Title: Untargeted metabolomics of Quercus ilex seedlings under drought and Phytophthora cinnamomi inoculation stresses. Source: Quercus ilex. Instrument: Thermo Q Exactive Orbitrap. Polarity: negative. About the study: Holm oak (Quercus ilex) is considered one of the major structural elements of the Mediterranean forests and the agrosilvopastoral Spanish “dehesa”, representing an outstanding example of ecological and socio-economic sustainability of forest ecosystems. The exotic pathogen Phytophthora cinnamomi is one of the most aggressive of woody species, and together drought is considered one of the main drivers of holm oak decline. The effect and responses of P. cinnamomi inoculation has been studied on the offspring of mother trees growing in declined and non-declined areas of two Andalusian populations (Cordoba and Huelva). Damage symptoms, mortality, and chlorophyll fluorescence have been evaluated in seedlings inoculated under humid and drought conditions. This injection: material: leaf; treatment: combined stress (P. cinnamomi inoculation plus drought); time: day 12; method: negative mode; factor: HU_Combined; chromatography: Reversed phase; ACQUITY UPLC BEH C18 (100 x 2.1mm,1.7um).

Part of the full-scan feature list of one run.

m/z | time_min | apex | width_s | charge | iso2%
91.004 | 5.15 | 5.8e6 | 2 | - | -
171.066 | 5.15 | 2.2e6 | 3 | 1 | -
127.076 | 5.15 | 1.4e6 | 3 | - | -
339.106 | 5.15 | 1.0e6 | 3 | 1 | -
607.128 | 5.15 | 7.5e5 | 3 | 1 | -
585.219 | 5.15 | 1.9e6 | 3 | 1 | -
553.193 | 5.15 | 1.4e6 | 3 | 1 | -
507.208 | 5.15 | 1.1e6 | 3 | 1 | -
627.229 | 5.16 | 3.8e6 | 3 | 1 | 9
581.223 | 5.16 | 2.0e6 | 2 | 1 | -
563.196 | 5.16 | 1.1e6 | 3 | 1 | -
487.101 | 5.16 | 4.5e6 | 3 | 1 | 5
227.071 | 5.16 | 2.5e6 | 3 | 1 | -
563.234 | 5.16 | 1.7e6 | 3 | 1 | -
452.120 | 5.16 | 9.5e5 | 3 | - | -
381.140 | 5.16 | 8.3e5 | 2 | 1 | -
547.180 | 5.16 | 7.5e5 | 3 | 1 | -
389.124 | 5.17 | 6.8e6 | 3 | 1 | 4
206.082 | 5.17 | 6.1e6 | 3 | 1 | -
425.101 | 5.17 | 2.1e6 | 3 | 1 | 30
483.091 | 5.17 | 1.2e6 | 3 | 1 | -
525.218 | 5.17 | 1.0e6 | 3 | 1 | -
91.004 | 5.17 | 5.8e6 | 6 | - | -
625.141 | 5.17 | 2.0e6 | 3 | 1 | 9
453.102 | 5.17 | 1.6e6 | 3 | 1 | -
577.147 | 5.18 | 1.6e6 | 3 | 1 | -
575.131 | 5.18 | 9.2e5 | 3 | 1 | -
301.119 | 5.19 | 5.9e6 | 3 | 1 | -
465.104 | 5.19 | 1.3e6 | 3 | 1 | -
441.161 | 5.19 | 1.3e6 | 3 | 1 | -
537.198 | 5.19 | 1.2e6 | 3 | 1 | -
449.109 | 5.19 | 9.3e5 | 3 | 1 | -
415.112 | 5.19 | 9.1e5 | 3 | 1 | -
521.177 | 5.19 | 4.1e6 | 3 | 1 | -
401.182 | 5.19 | 2.2e6 | 3 | 1 | -
477.068 | 5.19 | 1.6e6 | 3 | 1 | -
469.169 | 5.19 | 7.3e5 | 3 | - | -
112.982 | 5.20 | 2.3e6 | 4 | - | -
182.082 | 5.20 | 1.1e6 | 3 | - | -
417.140 | 5.20 | 9.9e5 | 3 | - | -
201.113 | 5.20 | 8.1e5 | 3 | - | -
611.123 | 5.21 | 2.2e6 | 3 | 1 | 5
441.083 | 5.21 | 2.0e6 | 3 | 1 | -
317.103 | 5.21 | 1.4e6 | 3 | 1 | -
337.093 | 5.21 | 1.3e6 | 3 | 1 | -
497.130 | 5.21 | 6.1e6 | 3 | 1 | 6
461.167 | 5.21 | 3.7e6 | 4 | 1 | -
565.117 | 5.21 | 1.8e6 | 3 | 1 | -
167.035 | 5.21 | 1.2e6 | 5 | - | -
555.208 | 5.21 | 9.7e5 | 3 | 1 | -
427.182 | 5.22 | 3.6e6 | 3 | 1 | -
451.124 | 5.22 | 2.1e6 | 3 | 1 | -
463.147 | 5.22 | 1.2e6 | 3 | 1 | -
363.120 | 5.23 | 6.6e6 | 3 | 1 | 5
417.044 | 5.23 | 6.0e6 | 3 | 1 | 3
403.161 | 5.23 | 1.1e6 | 3 | 1 | -
391.103 | 5.23 | 1.5e6 | 5 | 1 | -
627.229 | 5.23 | 1.4e6 | 2 | - | -
307.103 | 5.23 | 1.3e6 | 3 | 1 | -
581.223 | 5.23 | 1.3e6 | 3 | 1 | -
301.035 | 5.23 | 9.6e5 | 3 | 1 | -
329.066 | 5.23 | 9.5e5 | 3 | 1 | -
443.060 | 5.23 | 9.3e5 | 3 | 1 | -
477.113 | 5.23 | 8.2e5 | 2 | 1 | -
371.038 | 5.23 | 7.3e5 | 3 | 1 | -
377.182 | 5.24 | 2.7e6 | 3 | 1 | -
477.198 | 5.24 | 1.3e6 | 3 | 1 | -
403.067 | 5.25 | 1.6e6 | 3 | 1 | -
549.172 | 5.25 | 1.2e6 | 3 | 1 | 11
357.061 | 5.25 | 4.1e6 | 3 | 1 | -
112.982 | 5.25 | 2.8e6 | 4 | - | -
471.054 | 5.25 | 2.2e6 | 3 | 1 | -
409.135 | 5.25 | 2.1e6 | 3 | 1 | -
479.214 | 5.25 | 2.1e6 | 3 | 1 | -
371.134 | 5.25 | 9.5e5 | 3 | 1 | -
391.161 | 5.26 | 5.3e6 | 3 | 1 | -
413.145 | 5.26 | 1.8e6 | 3 | 1 | -
459.149 | 5.26 | 1.3e6 | 3 | 1 | -
603.175 | 5.26 | 8.0e5 | 3 | 1 | -
441.161 | 5.26 | 3.5e6 | 3 | 1 | -
259.166 | 5.26 | 2.1e6 | 3 | 1 | -
539.213 | 5.26 | 7.5e5 | 3 | 1 | -
509.224 | 5.27 | 4.6e6 | 5 | 1 | -
511.240 | 5.27 | 1.7e6 | 3 | 1 | -
203.129 | 5.27 | 1.6e6 | 3 | 1 | -
231.027 | 5.27 | 1.4e6 | 3 | 1 | -
119.050 | 5.27 | 1.3e6 | 3 | - | -
505.097 | 5.28 | 1.5e6 | 3 | 1 | -
361.140 | 5.28 | 1.3e6 | 3 | 1 | -
495.151 | 5.28 | 1.1e6 | 3 | 1 | 88
521.223 | 5.28 | 7.7e5 | 3 | - | -
447.151 | 5.28 | 7.5e5 | 3 | 1 | -
427.182 | 5.29 | 4.5e6 | 3 | 1 | 4
495.170 | 5.29 | 1.2e6 | 3 | 1 | -
605.166 | 5.29 | 9.3e5 | 2 | 1 | -
327.108 | 5.29 | 8.9e5 | 3 | 1 | -
381.176 | 5.29 | 8.2e5 | 3 | - | -
371.075 | 5.29 | 7.8e5 | 5 | - | -
393.156 | 5.29 | 2.7e6 | 4 | 1 | -
186.113 | 5.29 | 2.1e6 | 3 | 1 | -
305.160 | 5.29 | 1.8e6 | 3 | 1 | -
579.193 | 5.30 | 1.1e6 | 2 | 1 | -
201.113 | 5.30 | 5.2e6 | 3 | 1 | -
449.109 | 5.30 | 1.6e6 | 3 | 1 | 27
465.176 | 5.30 | 9.7e5 | 3 | 1 | -
415.125 | 5.30 | 8.3e5 | 3 | - | -
115.003 | 5.30 | 7.8e5 | 7 | - | -
273.098 | 5.31 | 1.7e6 | 7 | 1 | -
539.234 | 5.31 | 1.1e6 | 3 | 1 | -
309.075 | 5.31 | 1.1e6 | 5 | - | -
289.083 | 5.32 | 5.7e6 | 3 | 1 | -
387.060 | 5.32 | 4.9e6 | 3 | 1 | -
357.070 | 5.32 | 3.4e6 | 3 | 1 | -
110.976 | 5.32 | 2.3e6 | 13 | - | -
481.135 | 5.32 | 2.0e6 | 3 | 1 | -
203.083 | 5.32 | 1.5e6 | 3 | 1 | -
409.042 | 5.32 | 1.2e6 | 3 | 1 | -
403.076 | 5.32 | 9.1e5 | 2 | 1 | -
579.173 | 5.32 | 7.9e5 | 2 | 1 | -
91.004 | 5.32 | 5.7e6 | 5 | - | -
605.186 | 5.32 | 2.1e6 | 3 | 1 | 7
589.169 | 5.32 | 1.6e6 | 3 | 1 | -
311.065 | 5.32 | 1.3e6 | 3 | 1 | -
491.192 | 5.32 | 1.2e6 | 3 | 1 | -
547.157 | 5.32 | 1.1e6 | 3 | 1 | -
559.180 | 5.32 | 9.4e5 | 3 | 1 | -
527.168 | 5.32 | 7.9e5 | 2 | 1 | 22
521.177 | 5.33 | 6.2e6 | 3 | 1 | 6
477.140 | 5.33 | 6.2e6 | 3 | 1 | 4
387.166 | 5.33 | 6.0e6 | 3 | 1 | 3
305.088 | 5.33 | 1.4e6 | 3 | 1 | -
477.068 | 5.33 | 9.8e5 | 3 | - | -
547.070 | 5.33 | 8.0e5 | 3 | 1 | -
433.208 | 5.33 | 5.3e6 | 3 | 1 | 3
591.133 | 5.33 | 3.4e6 | 2 | 1 | 7
501.159 | 5.33 | 1.6e6 | 3 | 1 | -
407.135 | 5.33 | 1.3e6 | 3 | 1 | -
501.196 | 5.34 | 1.9e6 | 3 | 1 | -
138.020 | 5.34 | 9.1e5 | 3 | - | -
193.051 | 5.34 | 8.6e5 | 3 | - | -
511.145 | 5.34 | 1.0e6 | 3 | 1 | -
204.067 | 5.34 | 7.8e5 | 3 | - | -
363.130 | 5.35 | 1.3e6 | 3 | 1 | -
567.208 | 5.35 | 2.8e6 | 3 | 1 | -
315.072 | 5.35 | 8.2e5 | 3 | - | -
401.182 | 5.36 | 3.6e6 | 3 | 1 | -
855.254 | 5.36 | 1.6e6 | 3 | 1 | 16
839.238 | 5.36 | 1.2e6 | 3 | 1 | 13
579.191 | 5.37 | 9.1e5 | 3 | 1 | -
211.061 | 5.37 | 7.9e5 | 3 | - | -
100.934 | 5.37 | 7.1e6 | 16 | - | -
549.172 | 5.37 | 6.1e6 | 3 | 1 | 8
259.111 | 5.37 | 4.8e6 | 3 | 1 | 31
110.976 | 5.37 | 3.7e6 | 3 | - | -
507.208 | 5.37 | 3.1e6 | 3 | 1 | -
112.982 | 5.37 | 2.9e6 | 10 | - | -
321.111 | 5.37 | 2.8e6 | 3 | 1 | -
421.163 | 5.37 | 2.7e6 | 3 | 1 | 29
553.175 | 5.37 | 2.5e6 | 3 | 1 | 6
551.213 | 5.37 | 1.7e6 | 2 | 1 | -
529.153 | 5.37 | 1.3e6 | 3 | 1 | -
142.975 | 5.37 | 1.0e6 | 117 | - | -
461.167 | 5.38 | 6.2e6 | 3 | 1 | -
91.004 | 5.38 | 5.7e6 | 4 | - | -
597.219 | 5.38 | 5.3e6 | 3 | 1 | 7
483.163 | 5.38 | 2.9e6 | 3 | 1 | -
117.929 | 5.38 | 2.4e6 | 43 | - | -
537.159 | 5.38 | 1.6e6 | 4 | 1 | -
165.056 | 5.38 | 1.1e6 | 3 | - | -
597.162 | 5.38 | 1.1e6 | 2 | 1 | -
114.934 | 5.38 | 1.0e6 | 7 | - | -
475.159 | 5.38 | 8.4e5 | 3 | 1 | 27
130.944 | 5.38 | 4.3e6 | 18 | - | -
414.062 | 5.38 | 1.4e6 | 3 | 1 | -
232.944 | 5.38 | 1.1e6 | 43 | - | -
413.145 | 5.38 | 1.1e6 | 5 | 1 | -
879.214 | 5.38 | 8.4e5 | 3 | 1 | -
113.025 | 5.38 | 7.3e5 | 3 | - | -
164.957 | 5.39 | 5.9e6 | 85 | - | -
483.187 | 5.39 | 1.6e6 | 3 | 1 | -
641.136 | 5.39 | 1.6e6 | 3 | 1 | 13
235.022 | 5.40 | 1.5e6 | 3 | - | -
123.045 | 5.40 | 1.1e6 | 3 | - | -
449.109 | 5.40 | 9.9e5 | 3 | - | -
112.990 | 5.40 | 2.5e6 | 106 | - | -
413.218 | 5.40 | 1.9e6 | 2 | 1 | -
216.928 | 5.40 | 1.1e6 | 45 | - | -
575.271 | 5.41 | 9.5e5 | 2 | 1 | -
463.172 | 5.41 | 8.1e5 | 3 | 1 | -
363.120 | 5.41 | 5.5e6 | 3 | 1 | 4
493.193 | 5.41 | 1.1e6 | 4 | 1 | -
435.166 | 5.41 | 8.7e5 | 3 | 1 | -
561.196 | 5.41 | 7.8e5 | 3 | 1 | 52
359.135 | 5.41 | 7.4e5 | 3 | - | -
377.182 | 5.42 | 4.7e6 | 3 | 1 | -
287.054 | 5.42 | 2.4e6 | 3 | 1 | -
401.143 | 5.42 | 1.6e6 | 3 | 1 | -
333.999 | 5.42 | 9.4e5 | 2 | - | -
319.035 | 5.42 | 8.2e5 | 3 | - | -
427.182 | 5.42 | 3.6e6 | 3 | 1 | 5
